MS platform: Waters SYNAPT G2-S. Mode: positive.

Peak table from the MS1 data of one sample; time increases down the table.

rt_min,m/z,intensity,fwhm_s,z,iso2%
3.12,229.085,8.1e2,32,-,-
3.12,331.114,6.7e2,37,-,-
3.12,285.110,4.0e2,28,-,-
3.20,347.155,2.2e3,12,-,-
3.20,304.153,1.8e3,45,-,-
3.20,469.165,1.6e3,28,-,-
3.20,243.120,1.5e3,17,-,-
3.20,242.079,1.3e3,20,-,-
3.20,429.107,1.1e3,33,-,-
3.20,109.101,9.5e2,60,-,-
3.26,119.049,1.8e3,20,-,-
3.26,313.114,9.1e2,12,-,-
3.26,217.085,8.8e2,80,-,-
3.32,287.200,1.6e3,15,-,-
3.32,247.134,1.4e3,20,-,-
3.32,201.127,1.0e3,28,-,-
3.32,241.139,8.8e2,17,-,-
3.40,229.140,1.7e3,28,-,-
3.40,319.113,1.1e3,25,-,-
3.40,136.931,9.8e2,118,-,-
3.40,287.088,9.3e2,40,-,-
3.40,160.076,8.3e2,16,-,-
3.40,173.078,7.6e2,194,-,-
3.40,253.102,5.9e2,23,-,-
3.40,157.100,4.4e2,28,-,-
3.46,225.124,1.6e3,28,-,-
3.46,302.141,1.5e3,25,-,-
3.46,305.184,1.3e3,45,-,-
3.46,279.157,1.1e3,36,-,-
3.46,291.119,9.9e2,48,-,-
3.46,207.111,7.1e2,32,-,-
3.46,193.131,5.1e2,32,-,-
3.54,409.142,1.2e3,48,-,-
3.54,253.105,1.1e3,28,-,-
3.54,277.142,9.4e2,76,-,-
3.54,250.111,9.4e2,65,-,-
3.54,119.086,8.1e2,96,-,-
3.54,223.060,8.0e2,20,-,-
3.54,360.144,5.4e2,56,-,-
3.54,179.064,4.6e2,33,-,-
3.59,209.079,2.0e3,16,-,-
3.59,114.971,1.0e3,172,-,-
3.59,153.068,8.0e2,36,-,-
3.59,131.950,6.2e2,180,-,-
3.67,295.151,1.2e3,28,-,-
3.67,429.170,1.0e3,48,-,-
3.73,215.068,1.5e3,16,-,-
3.73,173.057,1.4e3,28,-,-
3.73,191.142,1.4e3,20,-,-
3.73,401.139,7.1e2,28,-,-
3.73,250.899,5.4e2,65,-,-
3.73,187.126,4.6e2,81,-,-
3.73,110.975,4.5e2,40,-,-
3.73,333.148,2.4e2,28,-,-
3.79,231.100,2.0e3,20,-,-
3.79,203.106,1.9e3,20,-,-
3.79,146.059,1.8e3,28,-,-
3.79,125.986,1.6e3,268,-,-
3.79,153.054,1.6e3,15,-,-
3.79,221.116,1.5e3,20,-,-
3.79,505.129,9.4e2,15,-,-
3.79,147.043,5.8e2,23,-,-
3.79,237.933,3.6e2,45,-,-
3.79,101.940,3.4e2,45,-,-
3.87,455.151,1.5e3,33,-,-
3.87,313.160,1.3e3,15,-,-
3.87,271.151,9.6e2,35,-,-
3.87,423.159,7.9e2,32,-,-
3.93,443.151,2.0e3,28,-,-
3.93,137.060,1.9e3,20,-,-
3.93,223.095,1.9e3,20,-,-
3.93,497.123,1.7e3,28,-,-
3.93,215.106,1.4e3,25,-,-
3.93,287.098,9.6e2,60,-,-
3.93,355.170,8.7e2,32,-,-
3.93,191.940,8.6e2,164,-,-
3.93,109.064,6.2e2,40,-,-
3.93,234.111,4.7e2,65,-,-
3.93,303.083,4.1e2,32,-,-
4.01,251.125,2.0e3,16,-,-
4.01,169.085,1.3e3,20,-,-
4.01,423.131,6.5e2,25,-,-
4.06,273.074,1.9e3,16,-,-
4.06,450.174,9.6e2,20,-,-
4.06,410.144,4.6e2,28,-,-
4.06,145.929,4.0e2,23,-,-
4.14,110.009,4.6e2,124,-,-
4.14,299.086,4.3e2,48,-,-
4.14,193.917,4.0e2,48,-,-
4.20,326.195,2.1e3,20,-,-
4.20,473.197,1.7e3,41,-,-
4.20,287.087,1.5e3,20,-,-
4.20,399.159,1.3e3,28,-,-
4.20,156.042,5.4e2,125,-,-
4.20,135.992,3.5e2,20,-,-
4.26,377.081,1.2e3,32,-,-
4.26,345.148,1.1e3,23,-,-
4.26,182.057,8.0e2,48,-,-
4.26,411.164,5.0e2,40,-,-
4.26,124.956,4.3e2,109,-,-
4.26,221.153,3.8e2,40,-,-
4.34,221.115,1.6e3,20,-,-
4.34,431.130,1.3e3,33,-,-
4.34,523.250,9.4e2,28,-,-
4.34,467.187,2.9e2,53,-,-
4.39,149.095,2.1e3,16,-,-
4.39,243.061,8.1e2,20,-,-
4.39,121.101,6.2e2,25,-,-
4.39,236.167,3.7e2,48,-,-
4.47,283.093,2.2e3,12,-,-
4.47,385.123,1.8e3,21,-,-
4.47,247.132,8.5e2,32,-,-
4.47,229.154,7.9e2,28,-,-
4.47,223.131,7.8e2,36,-,-
4.47,317.098,7.2e2,28,-,-
4.47,145.063,6.9e2,33,-,-
4.47,313.107,4.5e2,23,-,-
4.47,275.134,4.3e2,28,-,-
4.47,110.975,4.1e2,51,-,-
4.47,325.161,3.5e2,25,-,-
4.47,201.127,3.4e2,40,-,-
4.47,301.105,2.6e2,21,-,-
4.53,107.085,2.2e3,16,-,-
4.53,135.117,2.1e3,16,-,-
4.53,177.127,2.0e3,20,-,-
4.53,229.085,2.0e3,16,-,-
4.53,301.161,2.0e3,23,-,-
4.53,265.142,1.6e3,16,-,-
4.53,163.075,1.5e3,25,-,-
4.53,371.163,1.4e3,25,-,-
4.53,193.120,1.4e3,23,-,-
4.53,203.069,1.2e3,16,-,-
4.53,275.126,1.1e3,28,-,-
4.53,159.116,1.0e3,40,-,-
4.53,294.168,6.8e2,28,-,-
4.53,141.019,5.6e2,28,-,-
4.53,231.136,5.0e2,28,-,-
4.53,244.096,4.7e2,31,-,-
4.53,275.089,4.3e2,40,-,-
4.53,453.162,3.6e2,20,-,-
4.61,137.060,1.7e3,33,-,-
4.61,273.109,1.2e3,43,-,-
4.61,309.164,6.6e2,28,-,-
4.61,209.939,6.5e2,28,-,-
4.67,253.194,2.1e3,16,-,-
4.67,317.209,1.8e3,16,-,-
4.67,126.971,1.4e3,204,-,-
4.67,409.182,1.1e3,40,-,-
4.67,387.161,1.0e3,25,-,-
4.67,237.935,4.9e2,23,-,-
4.67,189.127,4.2e2,31,-,-
4.67,171.116,3.8e2,44,-,-
4.67,207.137,2.7e2,20,-,-
4.67,315.122,2.6e2,43,-,-
4.73,145.101,1.3e3,15,-,-
4.73,235.131,1.0e3,28,-,-
4.73,197.132,1.0e3,16,-,-
4.73,128.062,8.7e2,53,-,-
4.73,143.086,8.0e2,40,-,-
4.73,155.085,6.4e2,36,-,-
4.73,129.069,4.4e2,24,-,-
4.73,135.992,4.3e2,63,-,-
4.81,457.202,2.0e3,31,-,-
4.81,208.943,1.0e3,68,-,-
4.81,223.169,7.8e2,48,-,-
4.81,181.932,6.6e2,155,-,-
4.81,184.885,6.6e2,129,-,-
4.81,214.917,5.2e2,71,-,-
4.81,247.891,4.5e2,63,-,-
4.81,201.887,3.6e2,71,-,-
4.81,275.884,2.7e2,51,-,-
4.81,197.909,2.7e2,43,-,-
4.86,356.241,1.3e3,25,-,-
4.86,229.086,1.2e3,16,-,-
4.86,142.966,9.1e2,202,-,-
4.86,130.966,9.1e2,172,-,-
4.86,247.096,5.1e2,33,-,-
4.86,116.975,5.0e2,96,-,-
4.86,207.109,4.4e2,60,-,-
4.86,288.921,3.5e2,28,-,-
4.94,379.098,1.4e3,16,-,-
4.94,486.230,1.2e3,36,1,-
4.94,283.164,1.1e3,28,-,-
4.94,191.142,1.0e3,24,-,-
4.94,167.917,8.9e2,99,-,-
4.94,345.178,4.6e2,33,-,-
4.94,261.130,3.7e2,31,-,-
4.94,255.877,1.9e2,44,-,-
5.00,209.927,7.0e2,59,-,-
5.00,307.860,4.2e2,33,-,-
5.00,177.957,3.2e2,28,-,-
5.00,290.856,3.0e2,43,-,-
5.00,166.958,2.9e2,31,-,-
5.00,220.934,2.1e2,33,-,-
5.08,369.150,1.9e3,15,-,-
5.08,283.084,1.7e3,20,-,-
5.08,305.184,1.5e3,36,1,-
5.08,191.106,1.4e3,20,-,-
5.08,203.070,9.1e2,12,-,-
5.08,400.161,5.2e2,28,-,-
5.08,230.889,3.1e2,64,-,-
5.08,335.862,2.4e2,39,-,-
5.13,236.937,1.3e3,92,-,-
5.13,144.992,6.7e2,197,-,-
5.13,219.062,3.2e2,24,-,-
5.13,192.100,1.9e2,28,-,-
5.19,268.909,1.8e3,84,-,-
5.19,360.237,9.3e2,31,-,-
5.19,250.899,6.9e2,36,-,-
5.19,179.917,5.8e2,132,-,-
5.19,270.907,2.7e2,36,-,-
5.19,285.881,2.0e2,28,-,-
5.27,237.933,6.2e2,64,-,-
5.27,149.906,4.8e2,44,-,-
5.27,263.090,4.7e2,20,-,-
5.27,101.940,4.6e2,67,-,-
5.27,549.227,4.4e2,24,-,-
5.27,131.049,4.1e2,41,-,-
5.27,279.864,3.9e2,51,-,-
5.27,221.080,3.7e2,39,-,-
5.27,102.013,3.6e2,63,-,-
5.27,303.073,3.1e2,33,-,-
5.27,245.118,2.3e2,33,-,-
5.33,233.079,2.0e3,16,-,-
5.33,317.210,1.7e3,12,-,-
5.33,151.922,1.4e3,152,-,-
5.33,158.961,1.4e3,129,-,-
5.33,117.934,1.1e3,197,-,-
5.33,192.948,8.6e2,147,-,-
5.33,370.220,8.3e2,23,-,-
5.33,477.170,2.7e2,20,-,-
5.41,297.166,1.9e3,16,-,-
5.41,125.096,1.9e3,24,-,-
5.41,218.927,1.4e3,177,-,-
5.41,149.023,1.4e3,28,-,-
5.41,245.893,8.4e2,96,-,-
5.41,309.935,3.9e2,112,-,-
5.41,237.938,3.7e2,36,-,-
5.41,116.951,3.6e2,56,-,-
5.46,223.094,1.9e3,28,-,-
5.46,223.906,1.3e3,109,-,-
5.46,220.111,4.8e2,107,-,-
5.46,286.920,3.7e2,89,-,-
5.54,175.075,2.2e3,25,-,-
5.54,407.129,1.9e3,15,-,-
5.54,423.125,1.5e3,20,-,-
5.54,316.209,6.4e2,20,-,-
5.54,138.990,5.3e2,32,-,-
5.54,155.085,3.3e2,31,-,-
5.54,280.095,2.6e2,35,-,-
5.60,133.065,1.6e3,20,-,-
5.60,425.138,1.1e3,36,-,-
5.60,159.956,8.4e2,182,-,-
5.60,331.209,6.0e2,23,-,-
5.60,221.161,3.8e2,28,-,-
5.60,346.258,3.4e2,20,-,-
5.66,473.197,2.2e3,28,-,-
5.66,159.076,8.9e2,23,-,-
5.66,405.113,7.8e2,16,-,-
5.66,178.122,3.5e2,40,-,-
5.74,141.958,1.5e3,214,-,-
5.74,247.096,1.4e3,28,-,-
5.74,171.149,7.9e2,52,-,-
5.74,399.161,7.3e2,36,-,-
5.74,143.959,4.0e2,15,-,-
5.74,215.125,4.0e2,40,-,-
5.74,145.929,3.9e2,80,-,-
5.74,157.083,2.7e2,71,-,-
5.79,130.050,1.8e3,32,-,-
5.79,295.152,1.2e3,28,-,-
5.79,345.187,1.1e3,20,-,-
5.79,373.144,9.9e2,16,-,-
5.79,269.134,7.3e2,25,-,-
5.87,221.079,1.5e3,24,-,-
5.87,205.086,1.4e3,37,-,-
5.87,447.126,6.8e2,32,-,-
5.93,149.059,1.5e3,20,-,-
5.93,117.959,3.9e2,136,-,-
6.01,217.158,2.2e3,24,-,-
6.01,183.116,1.9e3,66,-,-
6.01,449.138,1.2e3,17,-,-
6.01,209.116,1.2e3,24,-,-
6.01,181.102,1.1e3,25,-,-
6.01,161.059,1.1e3,45,-,-
6.01,217.084,1.0e3,20,-,-
6.01,488.244,9.8e2,24,-,-
6.01,239.127,5.1e2,40,-,-
6.01,239.088,4.7e2,32,-,-
6.07,245.116,2.0e3,17,-,-
6.07,265.141,1.8e3,29,-,-
6.07,435.160,1.7e3,49,-,-
6.07,201.127,1.6e3,57,-,-
6.07,337.161,1.3e3,28,-,-
6.13,247.094,2.2e3,20,-,-
6.13,427.155,1.8e3,24,-,-
6.13,471.158,1.0e3,24,-,-
6.13,236.167,9.4e2,37,-,-
6.13,185.114,7.4e2,37,-,-
6.13,273.166,5.6e2,25,-,-
6.21,163.075,1.5e3,49,-,-
6.21,227.142,1.1e3,33,-,-
6.21,267.173,1.1e3,24,-,-
6.21,199.110,6.9e2,29,-,-
6.21,219.173,5.8e2,15,-,-
6.27,107.085,2.2e3,49,-,-
6.27,429.170,2.2e3,29,-,-
6.27,143.085,1.4e3,69,-,-
6.27,311.143,1.3e3,32,-,-
6.27,233.152,1.3e3,83,-,-
6.27,560.304,1.3e3,29,-,-
6.27,303.156,1.1e3,74,-,-
6.27,187.111,9.8e2,49,-,-
6.27,177.163,8.9e2,58,-,-
6.35,149.132,2.2e3,70,-,-
6.35,433.145,2.1e3,20,-,-
6.35,297.166,2.0e3,34,-,-
6.35,177.127,2.0e3,46,-,-
6.35,219.100,1.9e3,29,-,-
6.35,305.136,1.8e3,22,-,-
6.35,135.080,1.5e3,34,-,-
6.35,173.095,9.9e2,41,-,-
6.41,263.162,2.2e3,37,-,-
6.41,128.062,2.0e3,49,-,-
6.41,129.068,1.5e3,70,-,-
6.41,171.117,1.4e3,78,-,-
6.41,217.122,1.4e3,49,-,-
6.41,189.127,1.4e3,74,-,-
6.41,309.167,1.2e3,86,-,-
6.41,107.049,1.1e3,29,-,-
6.49,317.175,1.5e3,20,-,-
6.49,163.112,1.5e3,58,-,-
6.49,321.166,1.4e3,53,-,-
6.49,339.176,8.5e2,58,-,-
6.49,335.181,8.1e2,62,-,-
6.55,147.080,2.1e3,42,-,-
6.55,265.177,1.7e3,41,-,-
6.55,165.069,1.4e3,58,-,-
6.61,137.060,2.2e3,29,-,-
6.61,233.115,2.0e3,37,-,-
6.61,239.163,1.8e3,41,-,-
6.61,123.116,1.7e3,32,-,-
6.61,201.163,1.6e3,74,-,-
6.61,155.085,1.5e3,42,-,-
6.61,191.142,1.0e3,81,-,-
6.69,511.248,1.9e3,49,-,-
6.69,319.149,1.6e3,22,-,-
6.69,232.995,1.3e3,81,-,-
6.75,189.163,1.7e3,34,-,-
6.75,595.346,1.6e3,20,-,-
6.75,203.178,1.6e3,29,-,-
6.75,275.200,9.8e2,58,-,-
6.75,251.162,7.8e2,32,-,-
6.83,483.217,2.1e3,34,-,-
6.83,175.111,2.0e3,46,-,-
6.83,185.132,2.0e3,62,-,-
6.83,221.153,1.6e3,66,-,-
6.83,157.101,1.6e3,66,-,-
6.83,354.133,1.4e3,29,-,-
6.83,193.122,1.3e3,69,-,-
6.83,377.228,1.1e3,37,-,-
6.83,427.191,9.6e2,58,-,-
6.89,203.142,2.1e3,58,-,-
6.89,465.206,1.9e3,45,-,-
6.89,137.095,1.4e3,24,-,-
6.89,175.148,1.3e3,66,-,-
6.89,205.122,1.3e3,20,-,-
6.89,273.183,1.3e3,37,-,-
6.89,469.201,9.9e2,24,-,-
7.03,243.210,1.4e3,45,-,-
7.03,519.252,1.3e3,28,-,-
7.03,323.181,1.1e3,66,-,-
7.03,217.120,1.0e3,17,-,-
7.03,207.174,9.8e2,37,-,-
7.03,265.140,9.4e2,15,-,-
7.09,455.222,1.4e3,37,-,-
7.09,523.245,1.4e3,29,-,-
7.09,563.280,9.4e2,28,-,-
7.09,507.217,9.1e2,20,-,-
7.09,233.116,6.6e2,25,-,-
7.09,467.258,5.4e2,25,-,-
7.17,353.247,2.2e3,28,-,-
7.17,331.188,8.0e2,17,-,-
7.23,483.252,2.2e3,17,-,-
7.23,479.271,2.0e3,37,-,-
7.23,163.148,1.9e3,20,-,-
7.23,467.224,9.6e2,37,-,-
7.23,517.236,5.5e2,28,-,-
7.31,250.177,1.4e3,12,-,-
7.31,308.205,8.5e2,28,-,-
7.31,143.980,4.5e2,51,-,-
7.37,279.231,1.3e3,25,-,-
7.37,515.293,8.6e2,15,-,-
7.37,268.911,8.2e2,12,-,-
7.37,171.100,5.1e2,15,-,-
7.37,153.067,4.8e2,25,-,-
7.45,495.254,7.5e2,23,-,-
7.45,142.986,3.6e2,28,-,-
7.45,277.140,3.5e2,20,-,-
7.45,527.317,3.0e2,28,-,-
7.50,419.202,1.5e3,16,-,-
